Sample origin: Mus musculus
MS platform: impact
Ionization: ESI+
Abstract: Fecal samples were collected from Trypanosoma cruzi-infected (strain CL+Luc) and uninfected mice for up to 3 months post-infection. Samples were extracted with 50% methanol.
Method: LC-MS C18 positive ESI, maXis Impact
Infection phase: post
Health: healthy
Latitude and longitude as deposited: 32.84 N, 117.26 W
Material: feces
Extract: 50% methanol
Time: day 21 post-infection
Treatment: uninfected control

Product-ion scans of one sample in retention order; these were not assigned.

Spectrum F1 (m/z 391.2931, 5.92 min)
95.091:59 105.075:75 107.091:99 109.106:77 119.091:105 121.106:102 133.106:126 135.122:80 145.106:622 146.110:70 147.122:199 149.137:232 157.106:60 159.121:176 161.137:120 163.153:62 173.137:77 185.137:86 187.152:89 199.152:257 201.167:187 213.167:184 215.183:208 227.148:72 227.184:119 241.199:54 245.157:89 309.261:999 310.265:262 319.245:90 327.271:64 337.256:210 338.259:51 355.266:554 356.270:122 373.276:75

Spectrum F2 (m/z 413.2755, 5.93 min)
81.078:98 105.076:106 109.107:117 119.090:162 121.106:154 123.121:137 131.091:132 133.107:143 135.122:206 145.107:197 147.121:178 149.137:192 157.106:187 159.121:224 161.138:252 169.106:107 171.123:95 173.137:170 175.153:95 187.154:94 199.152:136 201.164:154 211.153:98 252.191:148 253.198:147 335.194:98 355.268:123 357.278:177 367.216:102 378.341:209 392.750:97 395.300:243 395.333:93 395.364:141 401.753:127 411.253:999

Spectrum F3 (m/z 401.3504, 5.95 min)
81.075:162 93.076:103 95.091:290 105.076:144 107.091:306 109.107:329 119.090:252 121.107:386 123.122:168 127.118:255 131.090:113 133.106:472 135.121:572 137.136:114 145.107:225 147.122:473 149.137:408 159.124:309 161.137:510 163.152:266 173.139:131 175.152:317 177.169:160 187.153:229 189.168:269 201.169:261 203.184:209 215.184:282 229.199:130 243.212:126 255.214:203 297.260:125 355.340:124 365.323:335 383.334:999 384.337:291

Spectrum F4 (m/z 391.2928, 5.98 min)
105.075:167 107.091:209 109.107:138 119.091:169 121.106:142 133.106:283 135.122:132 145.106:999 147.121:951 148.124:139 149.138:304 157.106:213 159.122:312 161.137:299 171.121:144 173.138:150 185.136:160 187.153:137 197.137:158 199.152:504 201.168:258 211.152:153 213.167:412 215.184:306 229.162:148 307.246:250 309.261:958 310.264:225 325.255:842 326.259:187 327.272:167 335.241:182 337.256:261 353.250:230 355.267:542 371.260:175

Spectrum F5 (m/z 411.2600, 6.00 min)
107.091:149 109.107:91 119.091:999 121.108:153 131.089:73 133.070:70 133.107:99 135.084:193 135.122:74 145.106:143 146.109:106 147.120:115 149.101:85 149.139:81 157.106:67 159.122:199 161.136:107 175.153:76 199.152:67 201.168:88 213.168:109 236.082:79 252.191:127 255.207:76 309.260:253 335.192:132 353.206:107 355.263:157 356.269:127 367.218:127 378.337:212 395.293:66 395.364:94 397.310:67 409.201:82 409.260:104

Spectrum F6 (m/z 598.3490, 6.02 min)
135.122:18 145.105:30 146.065:668 147.068:67 147.121:21 149.136:17 159.122:33 161.134:15 162.060:891 163.062:84 190.054:728 191.058:98 192.066:17 199.152:25 208.065:999 209.067:118 213.170:27 227.147:37 227.186:21 241.198:17 245.156:35 247.172:23 254.210:18 259.173:20 273.187:26 319.246:24 337.256:64 338.258:22 355.267:872 356.270:228 357.270:15 373.276:19 374.277:16 462.270:56 463.274:21 595.338:15

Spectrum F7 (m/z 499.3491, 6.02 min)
84.089:116 91.062:52 109.107:91 143.008:69 147.121:62 149.103:68 149.138:78 159.099:75 165.097:99 175.154:60 188.074:114 317.188:52 335.192:154 336.198:96 337.259:62 349.207:131 350.217:80 353.207:140 354.209:69 367.218:245 368.223:214 369.216:81 371.211:60 377.201:200 385.229:164 386.234:78 395.212:108 395.243:55 431.259:64 435.176:52 479.319:90 481.334:56 482.306:60 483.325:52 496.297:56 497.326:999

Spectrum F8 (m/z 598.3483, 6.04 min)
133.105:15 135.124:14 145.107:25 146.065:524 147.067:58 147.121:25 159.120:31 161.137:23 162.059:999 163.063:102 190.054:637 191.057:104 192.065:22 199.153:24 208.065:870 209.067:107 210.068:20 213.170:18 227.147:23 227.181:28 245.157:64 247.171:22 254.207:19 259.174:18 311.145:20 319.246:26 337.255:62 338.259:23 355.266:813 356.270:227 357.274:41 373.274:24 462.268:32 463.272:17 595.343:20 596.349:14

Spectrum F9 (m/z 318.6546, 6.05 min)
81.076:58 93.076:55 95.091:48 105.076:93 109.108:51 119.092:72 121.105:52 131.091:61 133.107:66 145.107:92 147.123:70 157.105:49 159.121:144 161.138:54 192.038:80 199.149:51 202.020:113 204.003:86 210.048:64 213.169:77 220.033:173 222.011:175 228.060:111 236.024:62 238.043:242 239.181:48 240.021:89 246.012:150 254.034:72 254.202:77 256.053:244 264.021:462 265.024:59 282.031:999 283.036:92 300.045:132

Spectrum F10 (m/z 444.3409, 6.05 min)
85.035:999 95.092:166 105.075:152 107.093:236 109.108:201 119.089:127 121.103:172 123.121:272 131.091:146 133.107:314 135.122:289 144.106:203 145.108:127 147.123:305 149.099:614 150.106:137 151.081:728 157.104:133 159.120:130 173.137:184 175.116:132 187.154:121 189.132:229 189.166:147 191.109:795 192.115:146 201.166:178 205.201:148 215.185:133 223.208:151 255.216:138 287.225:418 325.242:317 409.314:148 425.345:160 442.354:147

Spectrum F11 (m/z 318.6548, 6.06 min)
91.059:71 95.090:60 107.091:116 119.090:89 121.107:58 131.091:105 133.108:59 145.106:160 147.120:127 149.101:53 157.105:59 159.122:123 161.136:69 171.123:55 173.136:79 192.037:85 199.150:75 202.023:160 204.002:77 210.049:207 213.171:69 220.032:103 222.012:108 228.058:131 238.042:357 239.184:71 240.025:54 246.011:118 254.037:188 256.053:304 264.022:408 265.027:59 282.033:999 283.034:109 284.034:53 300.043:172

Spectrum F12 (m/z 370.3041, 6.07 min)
85.034:999 93.076:100 95.091:48 97.070:51 97.107:48 105.077:49 107.091:120 109.108:70 119.090:52 121.106:135 133.106:74 135.122:123 144.106:214 145.107:90 147.122:66 157.105:50 159.122:60 161.137:59 171.118:54 173.140:62 185.134:54 199.152:59 213.168:55 245.157:60 261.188:83 266.037:88 268.266:175 269.266:47 309.256:48 311.226:223 337.254:61 350.310:90 351.322:49 353.255:57 355.268:209 368.253:110

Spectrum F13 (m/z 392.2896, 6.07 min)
79.060:70 85.035:999 86.038:69 91.061:63 93.075:69 95.090:114 105.074:176 107.052:53 109.106:61 119.091:89 129.077:63 131.092:49 133.069:110 133.106:130 135.123:92 143.089:67 144.107:141 145.105:165 147.120:154 148.125:47 149.137:86 159.122:76 161.140:74 183.070:163 185.137:55 187.154:75 199.151:66 203.183:71 215.180:86 227.183:72 309.261:193 319.249:50 333.212:153 334.215:82 337.251:57 355.267:139

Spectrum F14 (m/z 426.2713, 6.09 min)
95.091:96 105.074:65 107.091:108 109.107:97 119.091:53 121.107:72 123.048:70 123.123:40 133.105:41 135.086:48 137.139:42 145.106:102 147.122:110 149.100:84 151.077:92 155.011:57 157.106:55 159.123:125 161.139:97 171.122:49 173.137:47 191.111:66 199.150:45 201.169:54 211.151:47 211.210:60 213.166:39 227.181:54 253.199:50 254.251:210 285.246:999 286.250:223 409.318:42 411.330:70 424.261:62 426.267:42

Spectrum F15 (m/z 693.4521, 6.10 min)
131.075:90 621.420:999 622.423:319 623.425:74

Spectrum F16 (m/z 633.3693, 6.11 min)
79.060:80 81.074:76 85.034:275 95.093:99 105.075:117 117.074:111 117.097:134 119.092:56 121.106:84 122.032:109 129.076:77 130.054:67 130.091:341 131.081:161 133.106:62 135.121:66 144.107:226 145.108:78 148.102:107 157.053:64 159.123:79 164.043:99 173.139:59 175.139:76 183.070:118 185.136:58 187.158:50 274.114:133 374.227:55 411.252:204 456.311:82 457.324:67 472.342:89 536.239:81 563.377:999 564.380:289

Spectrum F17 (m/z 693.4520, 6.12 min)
131.076:82 621.420:999 622.424:304 623.425:59

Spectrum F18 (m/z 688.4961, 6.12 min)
85.070:13 99.087:16 103.081:104 115.079:10 117.096:79 131.075:999 132.078:72 157.128:11 161.123:11 175.139:68 176.140:10 189.118:116 190.120:14 233.179:30 247.159:58 248.164:11 291.218:16 305.199:32 621.421:287 622.421:18 671.458:19

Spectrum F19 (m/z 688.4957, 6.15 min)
99.087:14 103.081:145 117.097:121 131.075:999 132.079:104 149.086:13 175.138:66 189.117:139 219.162:11 233.177:21 247.158:64 305.198:25 309.233:10 363.242:14 621.420:318 622.424:28 671.463:13

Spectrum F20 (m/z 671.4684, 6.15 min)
85.070:27 97.107:12 99.082:16 103.081:162 104.084:19 115.080:11 117.097:103 118.098:14 121.103:11 131.075:999 132.078:55 143.110:12 147.118:11 161.140:10 175.137:44 189.118:51 233.179:16 247.161:10 335.232:11 362.270:19 363.244:14 369.195:11 668.427:11 668.483:25 669.304:11 669.374:15 669.471:15

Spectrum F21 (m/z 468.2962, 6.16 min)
81.076:130 86.101:117 95.091:79 103.083:107 104.114:225 105.077:76 109.105:75 119.094:107 121.104:138 123.123:76 125.003:101 131.075:185 133.087:75 135.123:83 143.088:82 147.122:133 159.120:107 161.137:187 165.095:108 184.077:999 185.078:92 189.128:79 201.102:102 230.122:141 261.133:75 284.161:118 351.254:196 355.269:79 357.284:90 395.294:110 413.239:90 413.309:84 432.274:389 432.776:149 433.289:75 449.265:210

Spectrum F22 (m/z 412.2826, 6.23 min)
95.091:126 107.090:116 109.106:95 119.090:60 121.105:89 133.107:117 135.122:142 147.122:182 149.137:147 159.121:127 161.137:127 163.153:87 173.136:49 175.153:109 187.153:48 189.168:72 195.142:106 201.168:93 203.183:50 207.143:52 211.152:61 215.184:152 221.156:89 235.171:50 243.214:90 247.173:115 249.188:57 261.190:89 263.205:54 275.205:97 337.256:47 339.272:65 355.265:82 357.283:999 358.286:257 395.229:49

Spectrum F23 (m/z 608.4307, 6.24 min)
135.122:24 149.139:30 161.137:31 163.153:23 175.152:28 195.142:28 215.184:36 221.157:28 243.214:26 247.174:32 261.187:32 275.205:34 321.261:35 339.274:44 357.282:999 358.285:247 359.290:41 402.263:42 403.270:29 410.262:40 410.764:21 411.270:54 411.771:33 412.277:35 413.241:23 429.233:45 431.248:151 432.255:39 447.244:263 448.247:68 449.260:394 450.263:82 465.256:70 466.260:21 467.270:191 468.269:46

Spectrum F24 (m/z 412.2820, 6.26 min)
81.076:56 95.092:69 105.076:50 107.090:62 109.107:102 119.091:71 121.105:119 133.106:111 135.120:176 145.105:57 147.122:176 149.137:104 159.122:75 161.137:119 163.153:61 175.153:146 187.151:51 189.169:81 193.126:54 195.142:69 201.168:102 207.141:60 215.183:107 221.159:58 235.174:57 243.212:48 247.171:134 249.189:52 261.189:110 275.206:91 321.259:68 339.267:58 355.267:59 357.281:999 358.285:255 395.228:77

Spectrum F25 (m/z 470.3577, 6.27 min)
81.077:40 83.091:42 85.034:345 93.077:66 95.092:46 107.091:65 109.107:43 119.092:67 121.106:112 133.105:46 135.121:122 136.125:37 144.107:117 145.107:54 147.121:61 149.101:46 149.138:95 161.136:39 175.152:46 201.166:37 241.201:54 249.228:38 259.207:86 277.220:266 278.227:56 361.239:91 379.252:100 380.255:44 397.316:36 413.241:37 447.243:60 449.257:59 467.264:61 467.313:45 468.282:68 470.351:999

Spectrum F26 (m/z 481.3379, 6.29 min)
81.077:8 107.091:9 133.106:8 135.123:8 145.105:6 149.101:36 150.103:11 161.136:10 184.078:50 189.133:7 191.106:16 203.148:12 229.123:7 299.259:8 306.283:598 307.287:219 308.287:20 313.218:18 341.216:26 342.211:7 357.288:10 397.273:94 398.273:25 419.252:7 431.253:8 432.256:9 437.267:29 438.274:9 449.260:9 450.266:12 463.321:14 464.321:8 468.277:7 479.277:13 479.308:14 481.331:999

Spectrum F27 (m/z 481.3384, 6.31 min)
95.092:15 125.100:19 135.123:17 137.137:17 147.120:20 149.102:99 150.105:16 151.078:19 184.079:138 189.132:41 191.109:54 201.165:13 306.282:999 307.285:324 308.288:44 313.214:52 314.220:13 327.202:20 341.213:37 355.267:14 357.278:14 397.274:132 398.277:67 409.339:14 414.242:14 431.247:22 432.253:20 437.265:62 450.267:16 461.267:16 463.321:21 464.316:19 465.293:14 467.273:14 468.273:19 479.270:25

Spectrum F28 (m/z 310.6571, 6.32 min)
95.090:44 105.075:57 107.090:51 119.090:75 121.108:49 123.049:97 131.089:55 133.107:70 145.104:123 147.122:81 159.121:85 161.137:51 185.137:61 186.027:114 199.155:53 202.022:128 204.037:141 211.152:40 213.169:49 220.032:269 221.034:36 222.047:181 227.182:60 230.017:184 238.042:376 239.048:46 239.186:50 240.057:244 241.061:37 245.157:37 248.026:528 249.028:87 254.207:45 266.037:999 267.040:126 284.049:151

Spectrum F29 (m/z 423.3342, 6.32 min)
93.076:16 95.092:21 105.074:22 107.090:17 109.105:38 119.091:34 121.105:41 123.048:50 133.106:34 135.121:17 137.064:19 139.118:14 145.107:43 147.121:29 149.101:999 149.136:58 150.105:108 157.105:29 159.120:18 161.135:20 163.079:20 163.117:18 171.125:13 173.133:16 175.117:22 175.153:19 185.139:25 189.132:116 190.133:21 201.131:25 201.169:27 203.147:61 204.149:16 245.155:20 355.267:14 389.307:16

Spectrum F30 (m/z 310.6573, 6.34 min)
93.077:60 95.092:50 105.074:62 107.091:70 119.091:72 123.049:109 133.108:54 135.122:43 143.090:45 145.106:101 147.122:98 157.106:52 159.122:89 161.136:45 173.136:48 184.010:103 185.135:50 186.027:129 199.151:70 202.021:115 204.037:158 213.167:50 220.032:290 222.048:197 227.184:49 230.016:201 238.042:353 239.043:45 239.183:66 240.058:312 248.026:516 249.029:54 254.205:47 266.037:999 267.040:105 284.047:130
